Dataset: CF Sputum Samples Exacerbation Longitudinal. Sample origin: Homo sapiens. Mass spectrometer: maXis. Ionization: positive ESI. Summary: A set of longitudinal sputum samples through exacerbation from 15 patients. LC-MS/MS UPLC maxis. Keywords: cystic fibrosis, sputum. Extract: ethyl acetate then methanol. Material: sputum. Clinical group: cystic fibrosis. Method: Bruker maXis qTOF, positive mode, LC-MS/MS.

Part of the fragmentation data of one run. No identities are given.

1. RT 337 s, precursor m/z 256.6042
# mz Abundance
135.0807 100.0
231.9332 96.5
217.9348 76.1
107.0896 64.1
234.9426 59.9
240.9374 58.4
188.0738 52.1
212.9398 51.4
210.9435 49.3
155.0013 48.6
161.0604 47.2
198.9305 47.2
132.0406 46.5
185.0646 45.8
169.0525 45.1
210.0571 45.1
191.0412 44.4
164.9275 43.7
177.0056 43.0
203.9668 43.0
221.0365 43.0
205.1480 42.3

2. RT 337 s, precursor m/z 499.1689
# mz Abundance
437.2036 100.0
438.2033 50.6
203.0242 49.8
259.0735 39.2
499.1656 36.7
251.0628 36.3
265.0825 32.1
391.8821 31.6
281.1823 31.2
261.0782 30.0
360.8999 30.0
455.1566 29.5
219.0468 29.1
386.3038 28.3
345.1029 27.9
386.2021 27.9
160.0492 26.6
278.0873 26.2
365.0859 26.2
375.8495 25.3
471.1759 25.3
160.0769 24.9

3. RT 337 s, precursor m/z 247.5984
# mz Abundance
135.0809 100.0
191.0423 32.6
107.0856 27.4
214.1489 27.4
98.9762 27.1
191.9418 23.9
96.0253 23.3
140.0312 21.9
181.0701 21.3
97.0284 20.8
198.1369 20.8
141.0485 20.5
142.0473 20.5
209.9532 20.2
146.0509 19.6
103.0350 19.3
162.9417 19.0
105.0283 18.4
158.9960 18.2
217.0601 18.2
223.1482 18.2
140.9894 17.9

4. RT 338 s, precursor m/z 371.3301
# mz Abundance
268.2657 100.0
269.2706 29.6
270.2729 11.1
211.2070 7.4
338.9051 6.7
233.8512 6.1
234.9085 6.1
271.9323 6.1
298.9893 6.1
292.8680 5.9
109.1005 5.6
300.9126 5.6
328.9010 5.6
96.0897 5.4
290.8925 5.4
297.8994 5.4
206.9993 5.2
276.9667 5.2
312.9831 5.2
269.9406 5.1
331.8745 5.1
287.8693 4.8

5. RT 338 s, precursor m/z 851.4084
# mz Abundance
437.1968 100.0
438.2075 40.2
204.7747 11.7
807.9986 10.8
845.2043 10.8
440.1996 10.5
639.7463 10.2
231.0627 9.6
683.8519 9.4
825.9615 9.1
733.2078 8.6
365.1658 8.0
471.2136 8.0
215.1468 7.9
187.1552 7.7
215.1030 7.7
326.1889 7.6
120.0827 7.4
437.2864 7.2
781.4337 7.2
563.3559 6.9
525.7805 6.8

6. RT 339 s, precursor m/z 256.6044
# mz Abundance
135.0809 100.0
234.9422 59.4
252.9488 54.7
119.0878 51.2
198.9192 47.7
236.9484 44.7
191.9446 42.9
126.0410 41.2
161.0074 41.2
147.0025 40.6
152.9540 40.6
191.0495 39.4
183.9164 38.2
214.1496 38.2
107.0862 36.5
155.0062 36.5
200.9312 36.5
219.0350 36.5
223.1571 36.5
140.9871 35.9
200.9502 35.9
226.9454 34.1

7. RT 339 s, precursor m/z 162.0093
# mz Abundance
146.0908 100.0
142.9869 44.6
140.0340 42.9
133.9778 41.2
100.9567 39.0
97.9555 37.8
104.0089 36.7
127.0013 36.2
148.1121 33.9
106.9666 32.8
152.9516 32.8
134.0930 31.6
156.9698 28.8
120.0783 27.7
116.9326 27.1
138.9551 24.9
135.1019 22.6
149.1190 22.0
124.9730 18.6
143.1100 11.9
134.8199 9.6
137.8243 8.5

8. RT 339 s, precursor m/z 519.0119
# mz Abundance
451.4892 100.0
498.4982 74.0
467.4841 68.5
373.1651 62.2
95.0080 53.6
424.9684 53.6
350.9765 52.0
402.8791 51.2
442.9930 51.2
120.0848 48.8
383.0679 48.8
395.4874 48.8
424.4721 48.8
424.8304 48.8
402.0008 48.0
443.1657 48.0
457.8014 46.5
214.1205 45.7
415.1913 45.7
507.4911 45.7
352.8806 44.9
499.0055 44.9

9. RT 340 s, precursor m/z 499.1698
# mz Abundance
293.0761 100.0
98.9778 95.0
406.8487 82.5
437.2007 81.7
454.1619 77.5
365.0897 65.0
357.8703 62.5
386.8399 60.0
400.8444 55.8
322.8976 54.2
249.0330 53.3
311.0777 53.3
124.9930 52.5
254.0896 52.5
234.0521 51.7
277.0802 51.7
394.8544 50.8
394.3681 49.2
109.0265 47.5
238.1160 47.5
419.8759 47.5
177.0845 46.7

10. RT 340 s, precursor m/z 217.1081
# mz Abundance
134.9438 100.0
171.9892 90.7
156.9175 61.1
152.9516 53.7
91.9468 50.9
193.9571 49.1
118.9296 48.1
140.9658 48.1
183.0369 47.2
118.9990 46.3
201.9283 46.3
174.9722 42.6
130.9087 39.8
165.0093 38.0
168.9646 28.7
200.9735 27.8
127.9991 23.1
101.9450 16.7

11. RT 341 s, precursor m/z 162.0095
# mz Abundance
124.9730 100.0
142.9878 96.5
97.9559 82.1
135.1071 64.2
88.9553 49.7
140.0293 46.2
116.9326 43.5
120.9423 42.7
152.9639 42.7
138.9504 39.3
149.1239 39.3
151.9931 37.9
159.0864 37.9
131.0613 37.2
121.9919 36.5
134.0955 35.9
146.0793 35.9
148.1194 35.9
101.9519 33.8
120.9916 31.7
136.9496 31.7
121.0901 30.3

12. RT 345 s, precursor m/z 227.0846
# mz Abundance
166.9583 100.0
181.9910 87.7
143.9954 82.6
113.9625 73.2
178.0605 50.7
183.9481 50.0
135.0842 49.3
123.0250 48.6
136.0126 47.8
161.0099 46.4
161.9608 46.4
174.9590 46.4
117.9571 45.7
192.9412 45.7
155.9243 44.9
170.9624 44.2
140.0010 42.7
212.9194 42.0
216.0644 41.3
200.9453 40.6
110.9744 39.8
177.1322 39.8

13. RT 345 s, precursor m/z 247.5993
# mz Abundance
107.0862 100.0
135.0807 42.1
110.9753 40.6
114.0326 28.0
158.0614 28.0
159.0060 26.8
136.9941 26.0
233.9334 26.0
173.9417 25.7
197.0626 25.3
182.0770 23.8
215.9064 23.8
191.9411 23.4
199.0624 23.4
203.9298 23.4
210.1263 23.4
229.9236 23.4
129.0979 23.0
116.0241 22.6
174.0205 22.6
138.0440 22.2
203.0270 22.2

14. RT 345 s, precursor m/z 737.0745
# mz Abundance
184.0753 100.0
734.5679 50.4
655.4155 35.8
725.9542 26.4
596.3281 24.0
166.0847 23.6
583.0671 22.8
427.2361 22.4
277.1489 22.0
735.3575 22.0
174.0704 21.7
632.2130 21.3
734.6272 20.5
249.1555 20.1
437.1898 20.1
584.8561 20.1
419.2328 19.7
464.8029 19.7
695.4439 18.9
735.1686 18.9
325.0971 18.1
488.8064 18.1

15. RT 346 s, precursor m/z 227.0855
# mz Abundance
107.0886 100.0
135.0832 82.0
143.9979 65.7
145.0162 53.4
155.9219 42.7
142.0453 42.1
87.0195 41.6
200.9534 41.6
183.0746 39.9
149.0558 39.3
183.0558 38.2
163.0060 37.1
166.9451 37.1
105.0303 36.5
193.9488 36.5
123.0405 34.3
186.9673 34.3
198.9497 34.3
204.9770 34.3
144.0448 33.2
101.9533 32.6
184.9688 32.6

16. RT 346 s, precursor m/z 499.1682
# mz Abundance
203.0270 100.0
337.1017 96.0
231.0233 84.1
319.0887 69.3
471.1711 69.3
453.1542 62.5
454.1697 61.9
251.0617 54.5
259.0754 44.9
187.0517 43.8
307.0919 43.8
205.0568 43.2
350.2051 41.5
261.0863 40.9
335.8345 40.3
289.0794 38.6
326.9765 38.6
231.0641 36.9
234.0552 36.9
359.4005 36.9
436.3339 36.9
499.1723 36.4

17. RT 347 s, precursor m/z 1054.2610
# mz Abundance
358.1743 100.0
129.0550 44.6
538.0354 36.5
471.2741 33.9
944.1183 26.3
133.0395 25.3
943.9877 25.3
944.0339 25.3
983.1047 23.1
670.3103 22.6
360.6806 22.0
453.1802 22.0
429.2500 21.5
943.7026 21.5
944.1781 21.5
852.0513 20.4
951.6303 20.4
981.3209 19.9
438.1962 18.8
471.3086 18.8
490.3212 18.8
584.3364 17.7

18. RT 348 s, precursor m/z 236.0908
# mz Abundance
135.0826 100.0
200.9492 81.7
216.9379 72.1
123.0360 67.3
191.9418 67.3
182.9400 66.4
209.9590 65.4
182.0850 64.4
173.9470 62.5
193.9460 61.6
146.9977 59.6
127.0125 55.8
214.9279 54.8
203.0327 53.9
212.9194 53.9
133.0694 51.9
196.9257 51.9
98.9758 50.0
107.0887 50.0
170.9286 50.0
108.0913 49.0
134.9493 48.1

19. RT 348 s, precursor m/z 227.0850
# mz Abundance
135.0824 100.0
107.0860 78.1
184.9706 72.2
166.9573 63.6
101.9506 62.9
116.9778 55.6
169.0587 54.3
191.9445 47.7
142.0477 46.4
193.9515 46.4
209.9648 45.7
147.0001 43.7
145.0233 43.0
205.9298 43.0
132.0314 42.4
128.0036 41.7
181.1035 41.1
112.9936 39.1
181.0606 39.1
126.9901 38.4
110.9781 37.7
182.9400 37.7

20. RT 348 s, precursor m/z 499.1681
# mz Abundance
251.0615 100.0
319.0884 87.4
269.0707 59.8
355.1122 59.8
437.1990 56.3
406.1373 50.0
320.8838 48.9
337.1022 48.9
225.9904 46.6
185.0113 44.3
416.8311 44.3
391.8388 40.2
472.1916 40.2
231.0217 39.6
233.0509 39.6
331.0050 39.6
366.3647 37.9
270.0746 37.4
120.9719 36.8
260.0822 35.6
293.0738 35.6
140.9813 35.1

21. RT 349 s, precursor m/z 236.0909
# mz Abundance
200.9227 100.0
191.9528 76.0
146.9446 72.0
146.0533 60.8
176.9830 57.6
200.9608 57.6
154.9566 56.8
172.9641 56.8
206.9420 56.8
105.0303 53.6
134.0284 53.6
155.9194 52.8
124.9952 52.0
159.1140 52.0
107.0856 51.2
135.0803 50.4
140.9885 50.4
220.9389 50.4
108.0934 48.8
136.0892 48.8
225.0251 48.8
162.9247 47.2

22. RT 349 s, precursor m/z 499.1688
# mz Abundance
437.1897 100.0
269.0789 91.6
453.1628 87.0
319.0921 80.9
233.0524 64.9
247.0670 64.1
365.0947 64.1
364.8730 58.0
258.0514 55.7
202.0527 55.0
289.0771 54.2
275.0160 53.4
353.9281 53.4
454.1806 53.4
136.9987 52.7
235.0763 52.7
413.3806 52.7
191.0375 50.4
383.2978 49.6
405.8245 49.6
327.0593 48.9
203.0253 48.1

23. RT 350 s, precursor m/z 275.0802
# mz Abundance
135.0829 100.0
234.9556 57.6
216.9448 52.0
224.9982 43.3
203.0244 42.0
212.9502 40.3
222.9313 36.4
107.0815 33.8
150.0457 33.8
200.9538 33.8
257.8883 33.8
156.0461 33.3
143.0360 31.6
160.0467 31.6
193.1265 31.6
194.9411 31.6
215.9415 31.6
184.1317 31.2
189.9590 31.2
228.9319 29.9
147.0339 29.0
230.9374 28.6

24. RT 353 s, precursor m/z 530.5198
# mz Abundance
446.8686 100.0
519.0142 78.6
483.7683 57.1
452.5069 56.3
470.4104 56.3
418.8652 55.6
405.8085 54.8
444.8515 54.0
475.7910 54.0
479.2658 54.0
464.0266 53.2
455.0172 47.6
471.2265 43.7
520.0418 42.8
462.7842 42.1
377.7966 41.3
494.8840 41.3
123.0096 40.5
265.9824 40.5
439.6910 40.5
242.9278 39.7
348.2600 38.9

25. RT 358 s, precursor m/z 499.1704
# mz Abundance
203.0243 100.0
265.0743 100.0
437.1989 89.1
457.2650 75.4
358.8649 64.6
469.7890 60.0
251.0659 57.3
366.8296 56.3
97.1029 55.5
340.8533 55.5
453.1769 51.8
462.8185 50.0
359.2647 49.1
121.1055 48.2
356.1030 48.2
395.8753 48.2
155.0037 47.3
221.0395 47.3
229.0493 46.4
191.0302 45.5
275.0589 44.6
413.1095 44.6

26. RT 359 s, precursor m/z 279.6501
# mz Abundance
134.9447 100.0
183.9184 93.8
125.0001 91.7
157.0122 73.2
107.0860 69.1
259.9763 68.0
258.9121 67.0
112.9894 66.0
184.0777 66.0
224.8878 66.0
156.9536 63.9
193.9431 62.9
192.0521 60.8
215.9298 59.8
109.1034 56.7
154.9344 56.7
198.9613 56.7
129.1025 55.7
147.0146 55.7
232.1015 55.7
135.9453 54.6
194.9728 54.6

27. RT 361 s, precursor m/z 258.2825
# mz Abundance
216.9375 100.0
254.9611 89.7
218.9416 77.1
200.9275 63.1
234.9452 59.3
256.2987 50.5
236.9493 49.1
230.9323 48.1
237.9563 45.3
182.9373 37.4
136.9332 36.9
202.9476 35.5
235.9407 32.3
140.9871 31.3
134.9401 30.8
181.9937 30.8
233.9273 30.4
200.9458 29.4
212.9281 29.0
253.9548 29.0
232.9756 28.0
110.0701 27.6

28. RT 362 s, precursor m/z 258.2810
# mz Abundance
200.9318 100.0
236.9489 76.9
218.9360 71.4
198.9180 67.6
254.9622 51.7
196.9509 43.9
232.9617 39.6
191.9252 38.5
200.9544 37.9
114.9483 36.8
160.9922 35.7
186.9129 35.2
119.9649 33.0
162.9577 33.0
175.0643 33.0
211.9535 33.0
97.9913 31.3
216.9487 31.3
217.9261 30.8
135.0765 29.7
212.9225 29.7
219.9431 29.7

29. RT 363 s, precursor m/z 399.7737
# mz Abundance
357.1531 100.0
339.2274 78.4
295.1988 76.6
323.6526 72.1
351.8681 72.1
331.2103 70.3
355.0110 67.6
170.0684 64.0
324.8962 64.0
227.0897 63.1
263.1983 63.1
306.9077 59.5
218.0082 58.5
300.0191 57.7
357.9155 57.7
104.1084 56.7
135.0002 56.7
294.8663 55.9
289.1843 54.9
338.1947 54.1
357.2296 53.2
363.9081 53.2

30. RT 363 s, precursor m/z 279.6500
# mz Abundance
184.0762 100.0
136.9322 31.5
112.9927 30.9
192.9578 27.8
228.9795 24.7
130.0290 23.5
238.9336 23.1
139.0396 22.2
163.0213 21.6
182.9319 21.3
250.1159 21.0
125.0009 20.7
165.0323 20.7
226.1131 20.4
133.9824 19.8
133.0671 19.4
179.1536 19.1
263.9382 19.1
158.0413 17.9
221.9339 17.9
191.9445 17.6
214.9221 17.6

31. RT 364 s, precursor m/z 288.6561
# mz Abundance
184.0723 100.0
230.9296 72.7
214.9250 48.0
230.9599 43.5
205.0511 42.8
196.9481 42.2
253.9596 42.2
125.0019 38.3
267.1423 37.7
265.1359 37.0
179.0018 36.4
203.9184 35.7
224.0618 35.7
167.0531 34.4
195.9940 34.4
227.0567 34.4
286.9213 34.4
287.1303 34.4
255.9043 33.8
206.9263 31.8
222.9120 31.8
243.1232 31.8

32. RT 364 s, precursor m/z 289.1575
# mz Abundance
200.9594 100.0
118.9216 65.3
186.9428 63.8
181.9373 55.1
128.8990 54.3
267.9203 53.6
162.9370 50.4
113.0000 48.0
137.9926 48.0
257.9874 48.0
163.9348 47.2
206.9391 45.7
219.1263 45.7
229.9259 45.7
104.1105 44.9
198.9585 44.1
190.9175 43.3
220.9270 43.3
216.9215 42.5
184.0738 41.7
124.9930 40.9
241.0548 40.9

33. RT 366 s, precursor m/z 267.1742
# mz Abundance
98.9847 100.0
213.9312 42.5
218.8936 37.9
198.9473 34.5
152.0766 32.2
199.9113 32.2
154.9591 29.9
212.9194 28.1
217.9260 28.1
248.9199 27.0
151.9809 24.1
264.9383 23.0
241.8898 20.1
124.0758 14.9
205.9241 14.4
233.0667 10.9

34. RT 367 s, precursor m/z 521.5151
# mz Abundance
498.4984 100.0
480.4887 38.7
454.9486 34.8
489.5107 34.8
498.9924 31.7
508.0023 30.9
104.0577 30.0
442.4852 30.0
424.4705 29.1
516.5124 28.7
396.0099 28.3
313.2824 27.8
451.4951 27.8
330.9724 26.1
457.8951 26.1
395.4781 25.7
455.1269 24.8
460.8767 24.8
188.1775 24.4
507.5957 23.9
519.4021 23.5
124.0869 23.0

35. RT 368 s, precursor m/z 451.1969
# mz Abundance
351.1378 100.0
405.1683 84.1
369.1508 76.2
406.1698 58.5
413.2590 53.0
341.2364 48.2
237.1374 43.9
149.0267 39.0
283.1212 39.0
388.9133 39.0
357.8816 38.4
367.1689 38.4
419.8352 38.4
423.1644 38.4
430.8554 37.8
352.8699 37.2
341.3936 36.6
372.0165 36.0
248.1011 34.8
352.1439 34.8
310.8250 33.5
338.8977 33.5

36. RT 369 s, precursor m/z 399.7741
# mz Abundance
321.2159 100.0
357.2343 88.2
397.2029 82.7
321.8720 70.9
373.4189 69.1
319.1997 67.3
357.1499 64.6
327.0017 61.8
384.8852 58.2
186.0514 57.3
316.8857 57.3
246.8988 56.3
295.2003 56.3
307.9510 55.5
333.2391 55.5
359.1512 55.5
313.2017 54.5
360.1441 54.5
224.1125 53.6
303.3756 53.6
321.1690 53.6
339.2274 53.6

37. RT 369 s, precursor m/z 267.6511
# mz Abundance
184.0765 100.0
98.9848 92.8
221.9280 71.9
136.9339 64.7
119.0685 49.7
250.8799 47.1
213.9196 46.4
240.0965 46.4
241.0053 46.4
217.1481 45.1
112.1132 43.8
185.9048 43.8
228.9770 43.8
232.9239 41.8
142.0240 39.9
209.9936 36.6
226.9308 36.6
241.0362 36.6
248.9419 36.6
166.0642 34.0
199.9591 34.0
192.9606 33.3

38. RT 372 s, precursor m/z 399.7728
# mz Abundance
296.2982 100.0
297.3021 56.5
321.2113 20.0
331.2169 18.2
332.9595 15.1
357.2343 14.0
338.2715 12.5
314.2041 11.2
380.3850 11.2
266.7749 11.1
271.7288 10.6
266.8854 10.3
227.9573 10.1
320.8909 10.1
295.1988 9.8
372.2660 9.8
357.1531 9.3
140.1424 9.1
151.1503 9.1
163.0176 9.1
332.2300 9.1
340.2274 9.1

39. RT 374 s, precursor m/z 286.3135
# mz Abundance
136.9309 100.0
268.3019 89.3
162.9577 66.9
138.0955 59.5
232.9026 53.7
184.0712 52.9
251.9086 52.1
246.1114 50.4
143.9970 49.6
228.9228 49.6
118.9209 48.8
269.3000 48.8
258.9409 46.3
231.9318 45.5
256.9017 45.5
129.0256 43.8
269.9177 43.8
284.2911 43.8
232.9452 43.0
244.9156 43.0
234.9969 42.1
120.9588 41.3

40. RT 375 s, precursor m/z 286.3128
# mz Abundance
184.0744 100.0
118.9209 55.8
154.9438 49.8
125.0022 45.3
112.9932 41.5
198.9739 36.2
162.9478 33.8
104.1087 32.8
270.9257 26.8
200.9453 24.7
192.8914 24.0
169.9310 22.6
180.9606 22.3
157.9663 21.3
131.0032 20.9
206.9363 20.6
217.8878 20.6
125.0843 20.2
240.1028 20.2
216.9663 19.9
185.0781 19.5
222.9069 19.5

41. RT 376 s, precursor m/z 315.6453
# mz Abundance
250.9430 100.0
214.9191 94.4
184.0793 80.9
258.0482 78.7
208.9797 76.4
241.9021 76.4
266.1382 73.0
258.9089 71.9
226.0233 68.6
298.0952 68.6
240.1102 66.3
313.9097 66.3
300.9989 65.2
249.0487 64.1
232.9393 62.9
260.9142 62.9
104.1064 61.8
159.0412 60.7
212.9223 58.4
162.9501 57.3
254.0103 57.3
220.9803 56.2

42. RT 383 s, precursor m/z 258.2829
# mz Abundance
254.9619 100.0
236.9461 93.4
198.9189 81.2
136.9379 59.4
216.9354 54.3
200.9287 53.3
218.9379 48.2
207.9223 42.7
234.9406 40.6
206.8762 39.1
252.9488 37.6
175.0696 34.5
164.9709 33.5
196.9425 33.0
201.9367 33.0
164.9275 32.5
172.9484 32.5
174.8958 31.0
196.9146 30.5
181.1785 30.0
112.9979 28.9
212.9201 28.4

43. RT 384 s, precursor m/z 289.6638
# mz Abundance
229.9840 100.0
240.1135 92.9
270.9708 92.9
153.8290 90.0
210.9666 90.0
212.9194 90.0
112.9873 87.2
222.9045 87.2
214.9133 84.3
139.0302 82.9
168.0371 82.9
224.8908 82.9
224.9385 82.9
230.9307 82.9
255.9998 82.9
260.9528 81.4
170.9390 80.0
232.9300 80.0
254.8802 80.0
276.9126 80.0
267.8910 78.6
196.9309 75.7

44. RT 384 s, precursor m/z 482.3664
# mz Abundance
104.1080 100.0
184.0760 39.3
125.0007 14.4
482.3629 13.9
313.2771 12.8
166.0683 6.7
397.8576 6.6
321.2154 6.2
323.9176 6.2
380.8276 6.2
249.1083 6.1
105.1122 5.8
185.0789 5.8
232.9209 5.7
461.2271 5.6
337.8727 5.4
340.2990 5.3
393.0097 5.3
421.2271 5.3
480.2990 5.0
314.1178 4.9
402.8431 4.9

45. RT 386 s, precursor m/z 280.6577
# mz Abundance
184.0770 100.0
269.9286 55.6
177.0819 53.5
230.9347 50.7
180.9607 50.0
251.1164 49.3
144.0018 45.1
210.9724 45.1
236.9872 45.1
159.0336 43.8
184.0183 43.8
198.9613 43.8
217.9612 43.8
199.9760 43.1
206.9162 43.1
232.9300 43.1
217.0404 42.4
253.1230 41.0
260.9399 41.0
226.9128 40.3
268.9083 40.3
106.9934 39.6

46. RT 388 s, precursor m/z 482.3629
# mz Abundance
104.1072 100.0
443.2588 43.6
351.8055 42.0
371.8438 41.0
118.9252 36.7
184.1074 36.2
395.8238 34.0
391.8821 33.0
371.2952 31.9
276.9402 30.3
109.1013 29.2
241.1081 29.2
358.8762 29.2
400.8365 29.2
193.0159 28.2
210.9435 28.2
331.2150 28.2
361.1457 28.2
380.1599 27.7
392.8282 27.1
398.2666 27.1
344.8774 26.6

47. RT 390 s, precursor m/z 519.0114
# mz Abundance
184.0732 100.0
498.5033 94.5
442.5002 69.7
451.4660 67.0
283.3490 59.6
451.4933 59.6
481.2443 59.6
474.8148 58.7
392.3472 57.8
447.1968 56.9
93.0704 56.0
104.1088 51.4
353.1363 51.4
340.2143 50.4
432.4308 49.5
498.9966 49.5
145.0353 48.6
443.5009 45.9
472.8146 45.9
237.1374 44.9
426.8330 44.9
344.0648 43.1

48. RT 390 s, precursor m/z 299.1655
# mz Abundance
186.9238 100.0
194.9088 93.8
158.9291 81.6
231.0173 73.7
248.9460 73.7
212.9197 71.0
213.9204 59.7
228.1075 59.7
250.9499 59.7
174.0310 58.8
112.0163 57.0
121.0245 55.3
180.9671 52.6
251.9181 52.6
112.9957 51.8
140.9186 51.8
225.8678 50.0
216.1697 49.1
176.9389 48.2
196.0052 48.2
139.0114 47.4
162.9476 47.4

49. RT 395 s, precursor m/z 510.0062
# mz Abundance
339.2942 100.0
508.3876 45.9
439.0152 30.6
107.0881 28.5
410.8837 28.1
388.8976 27.2
405.9167 27.2
104.1034 25.5
254.1372 25.5
422.8705 25.5
124.9975 25.1
441.8679 25.1
105.1038 24.3
262.0566 24.3
466.7314 23.4
492.8231 23.4
265.2526 22.6
371.8207 22.6
414.0080 22.6
361.3915 21.7
391.8821 21.7
331.8673 21.3

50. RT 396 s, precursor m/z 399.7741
# mz Abundance
339.2216 100.0
366.8715 30.8
295.1993 28.7
357.2358 24.6
322.2185 23.5
340.2300 19.6
247.0865 18.5
331.2175 17.3
359.8685 16.4
357.8891 15.9
314.8872 15.7
184.0713 15.0
321.2149 15.0
313.2060 14.8
372.8806 14.8
374.3694 14.4
381.1656 14.4
152.9516 14.1
302.9147 14.1
344.0759 13.9
151.0793 13.7
281.1623 13.7

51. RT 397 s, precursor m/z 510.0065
# mz Abundance
339.2928 100.0
508.3777 45.3
395.9822 40.0
186.9945 37.9
324.8962 35.8
152.0619 34.7
404.4905 33.7
413.8622 33.7
412.7779 32.6
153.0796 32.1
367.2867 31.1
474.9926 31.1
505.3473 31.1
454.8425 30.5
507.3036 30.0
304.9514 29.5
371.8783 29.5
499.1523 29.5
422.0114 29.0
371.7018 28.4
468.8448 28.4
508.2595 28.4

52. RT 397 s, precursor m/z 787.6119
# mz Abundance
184.0752 100.0
787.6083 22.0
522.3544 16.0
185.0787 13.9
409.2113 11.7
603.5570 11.6
735.5734 10.7
650.6958 10.2
167.0479 8.7
659.7738 8.6
307.2250 8.5
535.8126 7.9
574.7640 7.6
579.2960 7.5
604.5354 7.4
297.2025 7.1
591.4829 7.0
609.9348 7.0
146.9832 6.8
601.5046 6.7
604.7507 6.7
624.7094 6.6

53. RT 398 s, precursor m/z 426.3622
# mz Abundance
426.3602 100.0
125.0006 97.5
144.1037 93.3
313.2049 93.3
339.2234 74.2
349.8961 72.5
228.1797 67.5
410.7264 66.7
361.8646 65.8
329.8799 60.8
203.9156 58.3
95.0864 56.7
270.9158 55.8
309.0836 53.3
250.9329 52.5
307.2425 52.5
346.2351 52.5
369.2158 50.8
362.8507 50.0
149.1344 49.2
283.1942 49.2
337.2109 49.2

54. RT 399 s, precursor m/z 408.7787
# mz Abundance
313.2094 100.0
370.8827 61.5
332.2230 56.2
341.2440 41.7
125.0019 41.1
323.8567 40.6
329.8835 37.5
388.9074 37.5
261.1907 35.9
185.0159 34.9
281.1757 34.4
310.9245 33.9
292.8987 33.3
295.1933 31.8
119.0142 31.2
370.2796 31.2
266.1089 30.7
328.9299 30.7
337.8654 27.6
349.2226 27.6
243.0705 26.6
359.8836 26.6

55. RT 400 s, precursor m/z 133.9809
# mz Abundance
121.0919 100.0
120.0816 73.6
124.9752 60.4
133.9790 56.6
119.0642 53.8
116.9348 51.9
88.9507 49.0
106.0649 46.2
123.0250 40.6
97.9559 33.0
121.1119 28.3
98.0189 20.8
121.1624 18.9

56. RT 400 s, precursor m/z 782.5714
# mz Abundance
184.0752 100.0
782.5726 39.0
599.5038 25.1
146.9805 18.5
723.5028 14.7
104.1105 12.8
541.7996 12.6
316.2766 11.6
514.8763 11.6
208.0055 10.7
686.8217 10.5
577.5077 10.1
577.5490 10.1
579.3630 10.1
367.0583 9.9
579.5499 9.9
601.5103 9.9
441.2322 9.7
780.4493 9.7
448.9999 9.5
442.2193 9.3
678.7975 8.6

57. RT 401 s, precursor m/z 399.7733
# mz Abundance
339.2238 100.0
321.2128 87.6
332.2263 40.1
340.2263 38.8
295.1920 38.3
291.9287 33.5
336.8930 30.8
357.2224 30.8
358.2431 30.4
312.8760 29.5
317.1998 29.1
288.9181 28.2
331.3889 28.2
163.0213 27.3
285.9815 26.9
338.3777 26.4
304.3574 26.0
327.9813 26.0
351.3606 26.0
360.3783 26.0
337.2109 24.2
171.1212 22.9

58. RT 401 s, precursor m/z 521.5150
# mz Abundance
451.4987 100.0
507.5020 97.7
504.3501 79.5
354.0404 59.9
369.8432 56.1
489.4931 51.5
395.4873 50.8
519.1164 50.8
480.4969 50.0
442.4794 49.2
499.0100 48.5
441.4831 46.2
403.9144 45.5
116.9649 44.7
386.9886 43.9
378.2067 43.2
344.9735 42.4
452.2825 42.4
172.9615 41.7
366.8792 41.7
384.8501 40.2
498.4996 40.2

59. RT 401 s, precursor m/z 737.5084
# mz Abundance
184.0755 100.0
737.5099 33.7
185.0770 11.3
735.5874 8.4
510.8786 7.2
734.5762 6.6
186.0731 6.0
104.1105 5.9
146.9856 5.3
398.8904 5.3
435.9598 5.3
497.3664 5.3
556.7903 5.2
496.3519 5.1
667.8188 5.1
435.8352 5.0
570.1119 4.8
734.5213 4.5
671.7383 4.1
631.2676 4.0
478.3470 3.7
655.7823 3.7

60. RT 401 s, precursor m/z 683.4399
# mz Abundance
683.4445 100.0
543.0974 15.0
118.9795 14.3
606.8129 14.3
410.4804 13.8
514.2579 12.4
609.8071 12.4
586.8118 12.2
474.2382 11.9
524.7907 11.9
299.2061 11.0
639.8369 11.0
532.8087 10.7
661.8867 10.3
476.8856 9.6
576.7505 9.6
380.8548 9.3
434.8967 9.3
620.7958 9.1
639.0971 9.1
365.1429 8.9
355.2060 8.4
